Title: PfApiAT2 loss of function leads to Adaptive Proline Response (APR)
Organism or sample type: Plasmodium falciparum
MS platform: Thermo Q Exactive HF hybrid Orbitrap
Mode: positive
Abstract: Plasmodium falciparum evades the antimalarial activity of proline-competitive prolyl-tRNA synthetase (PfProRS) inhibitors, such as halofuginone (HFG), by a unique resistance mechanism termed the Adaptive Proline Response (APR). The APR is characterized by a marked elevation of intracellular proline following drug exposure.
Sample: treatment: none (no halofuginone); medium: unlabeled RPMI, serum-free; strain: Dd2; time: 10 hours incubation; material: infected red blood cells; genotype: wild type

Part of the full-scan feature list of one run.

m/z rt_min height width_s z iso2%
236.071 0.38 6.0e5 1 1 -
77.038 0.38 3.9e5 1 - -
170.026 0.38 3.5e5 1 - -
212.074 0.38 1.1e6 1 1 14
210.058 0.38 3.5e5 2 1 -
196.169 0.38 1.4e6 76 - -
130.159 0.38 1.1e6 1 1 -
80.948 0.38 8.6e5 1 - -
231.116 0.38 8.4e5 2 1 -
75.100 0.38 5.3e5 5 - -
101.071 0.38 3.6e5 5 - -
144.982 0.38 3.3e5 1 - -
760.583 0.38 3.3e5 2 1 14
90.977 0.39 3.2e5 2 - -
130.159 0.41 1.0e6 2 - -
144.982 0.44 5.6e5 6 - -
104.107 0.44 4.8e5 7 - -
146.980 0.44 2.7e5 61 - -
296.045 0.50 8.6e5 30 - -
118.065 0.50 5.7e5 4 - -
144.982 0.50 5.5e5 7 - -
114.092 0.50 4.5e5 10 - -
130.159 0.52 7.4e5 4 - -
118.065 0.55 5.0e5 1 - -
118.065 0.58 5.2e5 2 - -
118.065 0.61 5.0e5 5 - -
144.982 0.61 4.5e5 2 - -
130.159 0.61 7.5e5 2 - -
144.982 0.63 4.6e5 4 - -
114.092 0.64 3.8e5 2 - -
130.159 0.66 7.5e5 3 - -
114.092 0.66 3.9e5 2 - -
130.159 0.71 6.9e5 3 - -
144.982 0.71 4.6e5 4 - -
130.159 0.75 8.1e5 1 - -
118.065 0.75 6.1e5 10 - -
114.092 0.75 4.9e5 6 - -
130.159 0.81 6.4e5 2 - -
114.092 0.81 4.0e5 2 - -
130.159 0.87 7.1e5 5 - -
144.982 0.87 4.6e5 44 1 -
118.065 0.91 5.3e5 2 - -
125.090 0.91 3.8e5 34 - -
130.159 0.91 7.2e5 2 - -
265.003 0.92 5.5e5 33 - -
114.092 0.92 4.7e5 8 - -
195.088 0.92 2.6e5 68 - -
83.060 0.92 2.5e5 68 - -
250.987 0.93 1.4e6 34 - -
118.065 0.93 5.5e5 9 - -
107.070 0.93 2.6e5 70 - -
272.969 0.94 4.2e5 37 - -
74.096 0.95 1.8e6 24 - -
114.092 1.00 4.2e5 3 - -
171.149 1.05 5.4e5 77 - -
114.092 1.08 4.7e5 5 - -
163.133 1.09 1.3e6 51 1 -
223.988 1.09 5.3e5 68 - -
158.154 1.09 4.2e5 64 - -
130.159 1.09 7.1e5 11 - -
185.115 1.10 3.9e5 9 - -
130.159 1.13 6.8e5 3 - -
369.351 1.19 4.6e5 6 1 -
163.133 1.25 1.2e6 21 - -
100.076 1.25 5.4e5 63 - -
123.081 1.25 5.3e5 43 - -
114.092 1.25 4.5e5 17 - -
230.140 1.25 3.9e5 73 - -
118.065 1.25 5.3e5 13 - -
336.310 1.25 3.4e5 6 1 -
169.086 1.26 2.7e5 39 - -
319.284 1.27 2.9e5 6 1 -
228.195 1.28 2.6e5 50 - -
130.159 1.35 6.7e5 21 - -
164.092 1.35 3.8e5 51 - -
146.081 1.35 3.7e5 51 - -
118.065 1.36 5.1e5 6 - -
380.336 1.36 2.7e5 8 1 -
460.293 1.36 2.5e5 8 - -
265.003 1.37 1.4e6 5 - -
74.096 1.37 1.1e6 8 - -
166.097 1.37 2.7e5 64 1 -
272.969 1.41 3.3e5 25 - -
118.065 1.44 5.4e5 3 - -
118.065 1.46 4.9e5 2 - -
424.363 1.47 4.1e5 3 1 -
74.096 1.48 8.2e5 1 - -
429.318 1.48 2.9e5 3 1 -
114.092 1.50 3.7e5 5 - -
74.096 1.51 9.4e5 3 - -
118.065 1.52 4.9e5 2 - -
130.159 1.52 4.5e5 4 - -
74.096 1.55 6.3e5 7 - -
214.085 1.57 3.3e5 3 - -
97.421 1.57 2.9e5 5 - -
97.197 1.57 2.4e5 3 - -
794.684 1.59 4.5e5 4 1 22
130.159 1.59 4.4e5 2 - -
420.331 1.59 2.4e5 64 - -
766.653 1.60 6.7e5 4 1 -
792.669 1.60 4.6e5 4 1 -
740.639 1.60 2.7e5 4 1 -
768.667 1.60 2.6e5 4 - -
293.210 1.61 3.2e5 5 1 -
680.580 1.61 3.1e5 5 - -
73.715 1.61 4.9e5 2 - -
693.542 1.62 2.5e5 5 1 24
605.550 1.63 1.8e6 4 1 -
682.539 1.63 7.3e5 5 - -
669.544 1.63 5.6e5 4 1 -
368.338 1.63 4.6e5 5 - -
287.236 1.63 3.8e5 4 - -
666.463 1.63 3.8e5 5 - -
295.226 1.63 3.4e5 5 1 -
623.562 1.63 3.4e5 3 - -
708.555 1.63 3.3e5 4 - -
671.560 1.63 2.9e5 4 1 -
678.565 1.63 2.8e5 5 - -
71.175 1.63 2.7e5 4 - -
708.510 1.63 2.6e5 4 1 -
269.226 1.63 2.5e5 5 - -
645.543 1.63 1.5e6 4 1 14
342.307 1.63 1.0e6 4 1 -
73.827 1.63 3.8e5 4 - -
648.555 1.63 3.3e5 3 - -
387.289 1.63 2.9e5 4 1 -
665.510 1.63 9.3e5 5 1 -
667.527 1.63 7.6e5 4 1 -
659.500 1.63 4.7e5 1 1 -
633.485 1.63 3.4e5 1 1 -
657.484 1.63 3.2e5 1 - -
185.115 1.63 2.5e5 1 - -
621.545 1.64 7.5e5 4 - -
626.571 1.64 5.9e5 4 1 -
73.394 1.64 4.7e5 4 - -
683.543 1.64 3.6e5 3 - -
691.526 1.64 3.0e5 5 1 -
607.390 1.64 2.5e5 3 - -
601.519 1.64 1.3e6 5 1 -
619.529 1.64 1.2e6 4 1 -
656.524 1.64 1.2e6 4 - -
685.558 1.64 1.0e6 4 - -
618.515 1.64 9.6e5 5 - -
73.716 1.64 9.1e5 4 - -
70.951 1.64 7.8e5 4 - -
575.502 1.64 6.7e5 5 1 -
70.727 1.64 6.4e5 4 - -
624.555 1.64 5.9e5 4 1 -
263.236 1.64 5.0e5 4 1 -
335.257 1.64 4.2e5 5 - -
610.183 1.64 3.3e5 5 - -
625.519 1.64 3.0e5 6 - -
71.063 1.64 2.9e5 3 - -
363.289 1.64 2.7e5 4 1 -
70.950 1.64 2.6e5 4 - -
285.221 1.64 2.5e5 4 - -
70.839 1.64 2.4e5 4 - -
604.537 1.65 1.2e6 5 - -
639.496 1.65 7.9e5 5 1 -
536.165 1.65 4.1e5 4 1 33
327.289 1.65 3.6e5 4 1 -
598.540 1.65 3.0e5 4 1 -
73.714 1.65 2.9e5 3 - -
593.514 1.65 2.7e5 4 1 -
641.512 1.65 1.8e6 5 1 -
608.525 1.65 1.5e6 4 1 -
595.530 1.65 4.9e5 4 1 -
70.503 1.65 4.0e5 4 - -
654.566 1.65 3.9e5 5 1 -
615.496 1.66 1.3e6 5 1 -
361.273 1.66 5.6e5 5 1 -
584.524 1.66 5.5e5 4 1 -
657.528 1.66 5.2e5 4 - -
626.535 1.66 3.9e5 4 - -
622.544 1.66 3.8e5 4 - -
599.503 1.66 3.8e5 4 - -
652.552 1.66 3.6e5 4 1 -
627.536 1.66 3.3e5 5 - -
582.509 1.66 3.3e5 2 - -
606.510 1.66 3.2e5 3 1 -
359.257 1.66 3.0e5 4 1 -
591.498 1.66 4.8e5 5 - -
613.481 1.66 4.1e5 3 1 -
630.509 1.67 2.9e5 4 - -
447.346 1.67 1.5e6 4 1 -
70.810 1.67 1.1e6 3 - -
72.702 1.67 9.5e5 4 - -
70.922 1.67 3.8e5 3 - -
70.809 1.67 3.6e5 3 - -
465.338 1.67 3.5e5 4 - -
72.701 1.67 3.1e5 3 - -
72.814 1.67 2.9e5 3 - -
676.549 1.67 2.7e5 5 - -
468.389 1.68 8.6e5 2 1 -
419.315 1.68 6.5e5 5 1 -
479.280 1.68 4.7e5 4 - -
473.344 1.68 4.3e5 2 - -
462.324 1.69 1.2e6 3 - -
575.283 1.69 3.3e5 2 1 -
525.253 1.69 3.0e5 2 - -
371.315 1.70 6.0e5 5 1 -
464.335 1.70 1.6e6 5 - -
431.234 1.70 1.2e6 4 1 6
518.338 1.70 2.9e5 4 1 -
263.046 1.70 2.8e5 3 - -
249.184 1.70 2.6e5 7 - -
420.276 1.71 1.2e6 3 - -
545.350 1.71 5.6e5 4 - -
560.386 1.71 3.1e5 4 1 -
698.367 1.71 2.9e5 5 1 -
546.345 1.71 2.9e5 4 1 -
378.230 1.71 2.8e5 4 - -
377.228 1.72 4.5e5 4 - -
429.372 1.72 1.8e6 4 1 -
172.115 1.72 4.6e5 6 - -
329.159 1.72 4.1e5 3 - -
511.399 1.72 3.0e5 6 1 -
403.232 1.73 1.0e6 4 1 -
369.124 1.73 4.4e5 3 1 -
420.332 1.73 3.6e5 4 - -
547.439 1.73 3.1e5 7 - -
361.221 1.74 5.8e5 3 1 -
556.457 1.74 3.9e5 8 - -
279.159 1.75 1.6e6 4 1 -
518.405 1.75 1.5e6 6 1 8
544.421 1.75 1.4e6 6 1 -
546.437 1.75 9.5e5 6 - -
245.138 1.75 8.8e5 6 1 -
227.128 1.75 7.8e5 6 1 -
549.376 1.75 7.2e5 6 1 -
484.254 1.75 6.9e5 3 1 -
251.046 1.75 6.1e5 3 - -
475.297 1.75 6.0e5 3 1 -
483.367 1.75 4.4e5 5 1 -
364.214 1.75 3.7e5 5 - -
345.256 1.75 2.6e5 3 - -
492.323 1.75 2.4e5 3 1 -
327.077 1.75 1.1e6 2 1 -
205.086 1.75 8.9e5 4 1 -
523.360 1.75 8.5e5 5 - -
343.153 1.75 4.7e5 3 1 -
551.392 1.75 4.6e5 7 - -
695.363 1.75 2.9e5 4 1 -
281.247 1.76 2.7e5 5 - -
219.174 1.76 2.7e5 4 - -
521.420 1.76 2.4e5 7 1 -
351.206 1.76 7.1e5 5 1 -
509.384 1.76 3.8e5 6 1 -
377.217 1.76 3.5e5 3 - -
375.181 1.77 6.1e5 5 1 -
279.231 1.77 2.8e5 5 - -
269.247 1.77 3.6e5 4 - -
751.364 1.77 2.4e5 4 - -
532.410 1.77 3.2e5 3 - -
490.374 1.77 2.9e5 3 - -
323.175 1.78 1.8e6 5 1 -
493.388 1.78 1.8e6 5 1 -
529.429 1.78 1.4e6 6 - -
495.404 1.78 1.0e6 6 1 -
531.445 1.78 8.8e5 8 - -
514.410 1.78 8.0e5 7 - -
299.257 1.78 5.0e5 6 1 -
553.389 1.78 3.7e5 3 - -
452.321 1.78 3.6e5 3 - -
524.364 1.78 3.2e5 5 - -
542.441 1.78 2.6e5 6 1 -
567.423 1.78 2.6e5 4 1 -
542.405 1.78 2.5e5 6 - -
560.451 1.78 2.5e5 3 1 -
535.397 1.78 1.1e6 3 1 -
526.410 1.78 6.3e5 7 1 -
539.392 1.78 4.9e5 3 1 -
149.059 1.78 4.6e5 3 - -
533.381 1.79 1.4e6 3 1 -
503.413 1.79 1.8e6 6 1 -
531.408 1.79 1.2e6 4 - -
488.394 1.79 1.2e6 6 1 -
463.378 1.79 1.1e6 8 - -
431.094 1.79 1.0e6 2 1 -
493.350 1.79 5.3e5 3 - -
453.357 1.79 4.8e5 5 1 -
479.373 1.79 4.1e5 4 1 -
533.359 1.79 3.9e5 5 - -
491.373 1.79 3.9e5 5 - -
642.514 1.79 3.8e5 5 - -
597.253 1.79 3.5e5 3 - -
565.407 1.79 3.5e5 4 1 -
519.365 1.79 3.5e5 3 - -
512.415 1.79 3.3e5 3 - -
309.159 1.79 3.2e5 3 - -
504.388 1.79 2.9e5 5 - -
531.366 1.79 2.9e5 3 - -
379.201 1.79 2.9e5 3 - -
307.096 1.79 2.8e5 2 - -
542.207 1.79 2.6e5 5 - -
549.487 1.79 2.5e5 3 - -
474.378 1.80 8.4e5 5 1 -
586.540 1.80 4.1e5 3 - -
327.289 1.80 3.9e5 3 - -
445.367 1.80 3.7e5 10 - -
500.394 1.80 3.6e5 6 1 -
517.371 1.80 3.5e5 3 - -
609.527 1.80 3.3e5 3 - -
622.546 1.80 2.8e5 3 - -
576.506 1.80 2.7e5 3 - -
515.413 1.80 2.7e5 7 - -
285.242 1.80 5.3e5 4 - -
215.128 1.80 4.4e5 6 - -
665.511 1.80 4.1e5 5 1 -
365.319 1.80 3.3e5 3 - -
337.273 1.81 1.8e6 4 1 -
367.335 1.81 1.7e6 4 1 42
516.426 1.81 1.3e6 5 1 -
645.542 1.81 1.3e6 4 1 -
481.388 1.81 8.8e5 4 1 -
200.972 1.81 8.7e5 3 - -
448.305 1.81 6.9e5 5 1 -
521.381 1.81 6.2e5 4 1 -
311.258 1.81 5.7e5 4 - -
518.442 1.81 5.5e5 3 1 -
619.530 1.81 5.3e5 3 1 -
135.117 1.81 4.7e5 2 - -
479.334 1.81 4.6e5 3 - -
483.404 1.81 4.6e5 3 - -
182.962 1.81 4.5e5 3 - -
147.117 1.81 4.5e5 2 - -
370.344 1.81 4.1e5 2 - -
523.397 1.81 3.6e5 3 - -
502.243 1.81 3.4e5 3 - -
257.226 1.81 3.2e5 2 - -
189.164 1.81 3.0e5 3 - -
219.210 1.81 3.0e5 2 - -
499.399 1.81 2.9e5 3 - -
667.527 1.81 2.8e5 5 1 -
689.589 1.81 2.6e5 4 - -
233.226 1.81 2.6e5 2 - -
335.257 1.81 2.6e5 4 - -
205.195 1.81 2.5e5 3 - -
472.363 1.81 2.4e5 5 - -
270.279 1.81 2.4e5 5 - -
662.571 1.81 1.6e6 4 1 29
605.550 1.81 1.5e6 3 1 9
265.003 1.81 1.4e6 3 - -
453.260 1.81 8.0e5 4 1 -
584.524 1.81 7.8e5 4 1 -
608.525 1.81 7.7e5 4 - -
601.518 1.81 6.9e5 3 1 -
161.132 1.81 6.8e5 3 - -
217.143 1.81 6.8e5 4 - -
595.529 1.81 6.8e5 3 1 -
575.503 1.81 6.1e5 3 - -
621.544 1.81 5.9e5 3 - -
439.341 1.81 5.4e5 4 1 -
626.570 1.81 5.4e5 3 1 -
661.155 1.81 5.4e5 2 1 -
243.210 1.81 5.1e5 2 - -
624.556 1.81 5.0e5 3 1 -
175.148 1.81 4.5e5 2 - -
70.951 1.81 4.0e5 3 - -
149.132 1.81 3.9e5 3 - -
598.540 1.81 3.6e5 4 1 -
464.381 1.81 3.5e5 6 - -
545.350 1.81 3.4e5 6 - -
81.070 1.81 3.2e5 2 - -
260.175 1.81 3.0e5 3 - -
203.179 1.81 2.8e5 3 - -
660.147 1.81 2.7e5 2 - -
163.148 1.81 2.7e5 2 - -
431.279 1.81 2.6e5 4 - -
446.347 1.81 2.4e5 5 - -
227.033 1.81 2.4e5 3 - -
623.561 1.81 3.5e5 3 - -
399.325 1.82 1.2e6 3 1 -
455.373 1.82 6.4e5 3 1 -
616.175 1.82 5.0e5 3 1 -
272.969 1.82 4.7e5 5 - -
569.316 1.82 4.0e5 3 - -
616.498 1.82 3.8e5 5 - -
473.383 1.82 3.0e5 3 - -
361.273 1.82 2.6e5 3 - -
589.480 1.82 2.5e5 4 - -
291.101 1.82 2.8e5 4 - -
173.081 1.82 2.4e5 5 - -
490.410 1.83 6.0e5 3 1 -
387.325 1.83 3.2e5 3 - -
411.310 1.83 2.7e5 5 - -
457.328 1.84 1.2e6 3 1 -
295.226 1.84 4.9e5 10 - -
495.366 1.84 4.5e5 3 - -
435.346 1.84 4.4e5 3 1 -
157.049 1.84 1.1e6 4 - -
522.238 1.84 8.7e5 3 1 -
423.235 1.84 3.0e5 3 - -
484.184 1.85 3.6e5 3 - -
203.091 1.85 1.4e6 4 1 -
674.643 1.85 4.7e5 3 1 -
418.175 1.85 4.4e5 5 1 -
676.658 1.85 3.2e5 2 - -
446.311 1.85 2.9e5 6 - -
255.195 1.85 2.6e5 8 - -
